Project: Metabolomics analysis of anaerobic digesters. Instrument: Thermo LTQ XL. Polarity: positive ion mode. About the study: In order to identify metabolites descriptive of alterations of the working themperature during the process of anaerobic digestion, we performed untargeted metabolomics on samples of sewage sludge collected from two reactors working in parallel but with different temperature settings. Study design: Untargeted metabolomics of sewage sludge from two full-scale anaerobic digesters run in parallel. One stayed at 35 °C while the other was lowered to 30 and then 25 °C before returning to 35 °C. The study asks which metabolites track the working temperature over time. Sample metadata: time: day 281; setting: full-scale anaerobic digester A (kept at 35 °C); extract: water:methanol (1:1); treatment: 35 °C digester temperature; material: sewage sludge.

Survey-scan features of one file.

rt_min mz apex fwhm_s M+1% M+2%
21.57 182.031 8.9e3 34 - -
21.57 267.171 8.3e3 12 - -
21.57 194.117 7.7e3 5 - -
21.57 281.189 7.1e3 14 - -
21.59 81.987 2.8e4 32 - -
21.59 138.938 7.8e3 8 - -
21.60 463.302 1.2e4 33 - -
21.60 199.180 1.0e4 5 - -
21.60 256.973 9.5e3 16 - -
21.60 455.349 8.8e3 8 - -
21.60 289.112 8.5e3 50 - -
21.62 268.097 2.2e4 9 - -
21.62 98.975 7.7e3 16 - -
21.63 286.108 1.4e4 11 - -
21.63 288.117 1.0e4 14 - -
21.65 165.109 3.4e5 19 - -
21.65 166.106 2.1e5 57 - -
21.65 140.001 1.4e5 36 - -
21.65 325.069 8.6e3 23 - -
21.69 112.896 2.1e4 8 - -
21.69 268.102 1.1e4 24 - -
21.71 165.965 9.0e3 43 - -
21.72 164.115 5.4e4 15 - -
21.72 286.100 7.3e3 10 - -
21.75 164.140 1.3e4 8 - -
21.77 165.109 3.1e5 6 6 -
21.77 105.042 8.9e3 29 - -
21.78 326.067 1.6e4 14 - -
21.78 96.921 1.2e4 9 - -
21.80 123.091 4.1e5 6 - -
21.80 117.113 2.2e4 14 - -
21.80 247.209 7.8e3 24 - -
21.80 480.279 7.2e3 5 - -
21.83 204.141 1.2e4 23 - -
21.83 164.140 8.7e3 13 - -
21.83 155.154 7.1e3 14 - -
21.84 165.109 3.1e5 9 - -
21.84 287.116 1.1e5 110 - -
21.84 286.106 1.7e4 18 - -
21.84 286.120 1.6e4 34 - -
21.84 146.099 1.2e4 40 - -
21.86 164.106 9.0e4 8 - -
21.86 164.049 2.2e4 222 - -
21.86 146.093 1.8e4 13 - -
21.86 546.398 1.4e4 66 - -
21.86 114.892 1.0e4 36 - -
21.86 326.067 9.2e3 9 - -
21.86 224.128 7.9e3 30 - -
21.86 95.060 7.6e3 8 - -
21.87 207.158 8.6e3 23 - -
21.87 609.177 7.4e3 9 - -
21.89 124.095 1.1e4 9 - -
21.89 288.116 8.2e3 23 - -
21.92 217.049 7.3e3 8 - -
21.95 164.171 2.1e4 34 - -
21.95 120.966 1.9e4 33 - -
21.95 503.376 7.1e3 7 - -
21.96 241.049 7.5e3 14 - -
21.98 286.121 1.6e4 14 - -
21.98 151.096 8.5e3 54 - -
21.99 325.072 1.9e4 28 - -
21.99 378.321 7.2e3 27 - -
22.01 165.109 3.1e5 6 - -
22.01 64.015 2.2e5 5 - -
22.01 112.895 2.5e4 20 - -
22.01 146.094 1.7e4 30 - -
22.01 316.985 9.1e3 24 - -
22.02 74.096 9.6e4 96 - -
22.02 98.975 9.1e3 8 - -
22.02 384.081 9.0e3 27 - -
22.02 609.175 8.9e3 9 - -
22.02 81.044 8.4e3 42 - -
22.04 164.116 3.0e4 19 - -
22.04 83.060 1.2e4 24 - -
22.04 263.178 8.1e3 17 - -
22.05 114.091 9.5e3 6 - -
22.05 281.189 8.0e3 5 - -
22.07 268.103 1.6e4 20 - -
22.07 167.963 7.1e3 18 - -
22.11 165.109 3.2e5 17 - -
22.11 288.116 9.3e3 14 - -
22.11 164.092 8.1e3 14 - -
22.13 178.125 2.6e4 43 - -
22.13 96.921 8.9e3 19 - -
22.14 150.094 1.6e4 29 - -
22.16 104.107 1.0e4 41 - -
22.16 328.320 7.7e3 21 - -
22.17 247.209 9.2e3 26 - -
22.17 391.284 8.3e3 19 - -
22.17 503.376 7.5e3 31 - -
22.20 166.106 1.9e5 111 - -
22.20 286.107 1.5e4 31 - -
22.20 326.066 1.5e4 9 - -
22.20 479.278 9.2e3 8 - -
22.20 164.090 7.7e3 10 - -
22.22 64.015 2.0e5 25 - -
22.22 325.071 1.1e4 7 - -
22.22 120.966 1.1e4 13 - -
22.22 204.141 9.5e3 13 - -
22.22 172.152 7.3e3 5 - -
22.23 164.079 1.7e4 26 - -
22.23 164.124 8.8e3 12 - -
22.25 286.107 1.3e4 10 - -
22.26 60.044 4.1e5 5 - -
22.26 123.091 4.1e5 8 - -
22.28 274.237 9.1e3 10 - -
22.28 241.049 8.2e3 6 - -
22.28 195.122 7.9e3 13 - -
22.29 112.896 2.3e4 13 - -
22.29 455.350 9.1e3 9 - -
22.31 164.106 5.6e4 7 - -
22.31 164.140 1.5e4 8 - -
22.31 267.171 8.8e3 25 - -
22.31 83.060 7.4e3 5 - -
22.34 166.116 1.1e4 15 - -
22.37 123.091 3.9e5 4 - -
22.37 164.140 1.6e4 19 - -
22.37 382.028 8.9e3 48 - -
22.38 286.119 3.4e4 6 - -
22.38 114.091 1.6e4 14 - -
22.38 507.328 7.5e3 18 - -
22.40 101.071 8.2e4 139 - -
22.41 165.109 3.2e5 10 - -
22.41 81.987 2.9e4 18 - -
22.41 286.106 2.1e4 9 - -
22.41 325.072 1.7e4 11 - -
22.41 286.122 1.2e4 15 - -
22.43 263.178 8.6e3 63 - -
22.44 123.091 3.5e5 11 - -
22.44 64.015 1.9e5 7 - -
22.44 268.102 1.1e4 9 - -
22.44 105.042 9.1e3 24 - -
22.46 212.086 1.2e4 80 - -
22.46 155.153 7.9e3 14 - -
22.50 247.209 8.1e3 33 - -
22.50 482.405 7.5e3 40 - -
22.52 120.966 1.8e4 6 - -
22.52 326.067 1.2e4 23 - -
22.52 204.141 1.0e4 24 - -
22.54 330.336 1.2e4 83 - -
22.54 83.060 8.6e3 16 - -
22.57 164.103 2.8e4 26 - -
22.58 123.091 3.7e5 7 - -
22.58 286.108 1.5e4 18 - -
22.58 288.117 1.3e4 33 - -
22.58 183.047 7.5e3 14 - -
22.60 146.093 2.0e4 5 - -
22.61 165.109 3.2e5 15 - -
22.61 167.110 1.3e4 23 - -
22.61 224.128 9.5e3 23 - -
22.61 172.152 8.4e3 12 - -
22.64 164.106 5.1e4 11 - -
22.64 96.921 9.7e3 22 - -
22.64 180.978 7.6e3 11 - -
22.67 60.063 2.2e4 5 - -
22.69 164.171 2.0e4 84 - -
22.69 146.094 1.6e4 6 - -
22.69 256.964 7.1e3 5 - -
22.70 268.103 1.1e4 35 - -
22.72 391.224 8.6e3 6 - -
22.72 66.149 7.9e3 196 - -
22.73 60.044 4.0e5 5 - -
22.73 56.049 7.4e3 14 - -
22.75 158.996 1.7e4 21 - -
22.75 165.965 8.3e3 11 - -
22.76 326.066 1.1e4 55 - -
22.78 64.015 1.9e5 20 - -
22.78 567.328 8.3e3 11 - -
22.79 165.107 1.6e4 23 - -
22.79 391.284 1.3e4 4 - -
22.79 302.305 1.2e4 33 - -
22.79 546.399 1.1e4 32 - -
22.79 507.328 7.7e3 7 - -
22.81 146.093 1.7e4 4 - -
22.81 503.376 8.1e3 11 - -
22.82 81.987 2.3e4 21 - -
22.82 178.125 2.1e4 18 - -
22.82 164.124 9.1e3 14 - -
22.82 180.978 8.5e3 25 - -
22.82 289.113 7.5e3 5 - -
22.87 123.091 3.3e5 5 - -
22.87 109.076 8.5e3 11 - -
22.88 60.044 4.1e5 8 - -
22.88 459.350 1.0e4 65 - -
22.88 384.081 7.2e3 9 - -
22.90 286.120 1.2e4 26 - -
22.90 105.042 1.1e4 11 - -
22.90 146.980 9.8e3 12 - -
22.90 609.175 8.7e3 32 - -
22.91 268.097 1.8e4 20 - -
22.93 326.068 1.0e4 11 - -
22.93 81.044 9.1e3 20 - -
22.94 165.109 3.2e5 20 - -
22.94 267.171 8.5e3 53 - -
22.94 104.992 7.5e3 34 - -
22.96 286.122 1.3e4 13 - -
22.97 60.044 4.0e5 5 - -
22.97 95.060 8.1e3 22 - -
22.99 325.072 1.4e4 13 - -
22.99 104.107 1.0e4 24 - -
